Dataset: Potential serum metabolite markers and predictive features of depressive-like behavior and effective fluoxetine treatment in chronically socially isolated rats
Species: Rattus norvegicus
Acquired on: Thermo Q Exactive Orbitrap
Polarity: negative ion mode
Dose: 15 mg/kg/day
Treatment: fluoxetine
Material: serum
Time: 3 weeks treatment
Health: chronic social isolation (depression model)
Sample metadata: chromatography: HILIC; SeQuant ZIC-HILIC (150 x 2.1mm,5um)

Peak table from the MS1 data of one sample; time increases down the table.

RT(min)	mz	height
24.08	232.9202	1.6e4
24.08	152.9546	1.6e4
24.08	262.7997	1.3e4
24.08	188.8948	1.3e4
24.08	171.9479	1.2e4
24.08	280.9414	9.1e3
24.08	160.9770	8.7e3
24.08	474.8186	8.6e3
24.08	144.9051	8.6e3
24.08	472.8210	8.0e3
24.08	296.7607	7.8e3
24.08	146.9020	7.6e3
24.14	186.9153	1.7e5
24.14	101.0254	1.4e5
24.14	136.8733	8.9e4
24.14	200.9202	7.0e4
24.14	138.8723	1.7e4
24.14	220.8760	1.4e4
24.14	154.9516	1.3e4
24.14	234.9173	1.2e4
24.14	196.9440	1.2e4
24.14	190.8916	1.1e4
24.14	123.0294	8.9e3
24.14	251.0772	6.8e3
24.19	198.9233	1.3e5
24.19	197.8528	8.6e4
24.19	89.0473	6.7e4
24.19	134.8765	6.6e4
24.19	202.9191	4.5e4
24.19	171.8352	4.3e4
24.19	199.8507	4.1e4
24.19	203.9372	2.8e4
24.19	195.8376	2.3e4
24.19	112.9413	2.0e4
24.19	201.8721	1.4e4
24.19	114.9400	1.3e4
24.19	77.0155	1.3e4
24.19	245.8975	1.2e4
24.19	225.8900	9.6e3
24.19	114.9354	8.5e3
24.25	120.9025	7.9e4
24.25	195.8558	6.9e4
24.25	247.8945	1.3e4
24.25	264.7968	1.1e4
24.25	178.8440	6.6e3
24.30	89.0333	4.7e4
24.30	140.8693	1.4e4
24.30	156.9502	7.8e3
24.30	137.8744	7.0e3
24.36	168.8372	5.1e5
24.36	172.8308	4.0e5
24.36	75.0090	3.0e5
24.36	145.0518	4.3e4
24.36	89.0160	3.8e4
24.36	164.9280	6.8e3
24.41	126.9371	4.4e5
24.41	131.0725	1.1e5
24.41	140.9872	3.6e4
24.41	82.9464	2.4e4
24.41	173.1191	1.1e4
24.41	141.0569	9.1e3
24.41	121.9145	9.0e3
24.41	178.8239	8.3e3
24.41	215.0104	7.8e3
24.41	189.9535	7.0e3
24.41	115.0050	6.7e3
24.41	141.0205	6.7e3
24.47	75.0089	3.1e5
24.47	91.0293	2.4e5
24.47	89.0340	5.7e4
24.47	164.8919	1.7e4
24.47	197.0228	8.4e3
24.47	172.9865	7.0e3
24.47	202.0422	7.0e3
24.52	89.0472	6.8e4
24.52	100.9545	7.3e3
24.58	75.0089	3.3e5
24.58	86.0002	1.4e5
24.58	152.0363	8.7e3
24.58	195.0516	7.9e3
24.58	174.8657	7.2e3
24.63	116.9084	2.2e5
24.63	112.0417	1.0e4
24.63	185.0130	7.5e3
24.69	160.8429	5.2e5
24.69	61.9882	4.8e5
24.69	112.9910	1.3e4
24.69	102.0289	8.2e3
24.69	193.8776	7.9e3
24.74	91.0072	1.4e4
24.74	77.0156	1.4e4
24.74	103.9531	7.5e3
24.85	61.9882	4.8e5
24.85	187.9531	1.1e4
24.85	172.0988	8.2e3
24.85	143.9635	7.5e3
24.85	170.9452	6.6e3
24.91	75.0091	2.8e5
24.96	141.9136	1.1e4
25.02	75.0089	3.1e5
25.02	189.9323	9.9e4
25.02	89.0483	4.3e4
25.02	89.0341	3.2e4
25.02	197.8904	2.9e4
25.02	143.8661	2.1e4
25.02	89.0428	1.6e4
25.02	94.0054	9.8e3
25.02	130.8763	8.7e3
25.02	233.1548	8.5e3
25.02	87.0207	8.4e3
25.02	124.0164	7.2e3
25.07	71.0139	5.9e4
25.07	145.9428	3.7e4
25.07	134.0373	7.4e3
25.13	129.0573	2.7e5
25.13	101.9529	8.7e3
25.13	146.0259	7.5e3
25.18	116.9084	1.8e5
25.18	103.9212	8.0e3
25.24	172.8686	3.0e4
25.24	94.0395	1.1e4
25.24	129.0400	7.9e3
25.29	89.0473	5.9e4
25.29	170.8717	4.9e4
25.29	199.8874	1.1e4
25.35	91.0073	1.4e4
25.35	368.9499	1.3e4
25.35	153.9009	7.7e3
25.40	176.8441	7.1e3
25.40	126.9392	6.9e3
25.40	236.1058	6.7e3
25.46	61.9882	5.5e5
25.46	126.9063	1.1e4
25.46	132.0759	8.7e3
25.46	148.9921	7.5e3
25.51	89.0029	6.7e4
25.51	89.0481	3.5e4
25.57	118.9054	1.6e5
25.57	145.0518	3.7e4
25.57	178.8160	7.2e3
25.57	176.8184	6.6e3
25.62	154.9972	7.5e3
25.62	178.8440	7.0e3
25.68	61.9882	5.3e5
25.68	86.0002	1.9e5
25.74	129.0572	2.5e5
25.74	120.9024	5.2e4
25.74	324.8504	8.7e3
25.74	212.8647	7.6e3
25.74	100.9545	7.2e3
25.79	221.0126	1.3e4
25.79	229.9525	1.3e4
25.84	199.0231	6.9e3
25.96	89.0344	4.5e4
26.01	89.0373	1.5e4
26.07	61.9882	5.2e5
26.07	123.9032	9.2e3
26.12	91.0293	2.0e5
26.12	157.8731	8.7e4
26.12	183.8490	5.9e4
26.12	89.0473	5.7e4
26.12	66.0097	5.7e4
26.12	185.8460	3.9e4
26.12	187.8431	9.2e3
26.12	132.8712	7.4e3
26.18	160.8507	7.2e3
26.23	75.0089	2.8e5
26.23	210.8678	1.6e4
26.23	292.9864	1.3e4
26.23	78.9191	8.0e3
26.23	254.8057	7.8e3
26.23	224.9090	7.3e3
26.23	202.0421	7.1e3
26.23	190.9503	6.7e3
26.29	118.9054	1.7e5
26.34	89.0159	4.8e4
26.34	89.0334	4.8e4
26.34	186.0463	1.1e4
26.34	282.9576	6.8e3
26.40	89.0036	3.7e4
26.40	208.9351	1.0e4
26.40	210.9322	6.7e3
26.45	61.9882	5.2e5
26.45	75.0089	2.8e5
26.45	116.9084	1.7e5
26.45	145.0517	3.8e4
26.45	172.9586	1.4e4
26.45	235.9538	1.2e4
26.45	77.0156	1.1e4
26.45	102.0289	7.0e3
26.45	149.9981	7.0e3
26.51	89.0279	2.0e5
26.51	160.8357	1.2e4
26.51	337.0127	1.0e4
26.57	91.0031	3.5e4
26.62	61.9882	5.7e5
26.62	224.9997	2.4e4
26.62	89.0141	2.3e4
26.62	245.8745	7.7e3
26.68	129.0570	2.4e5
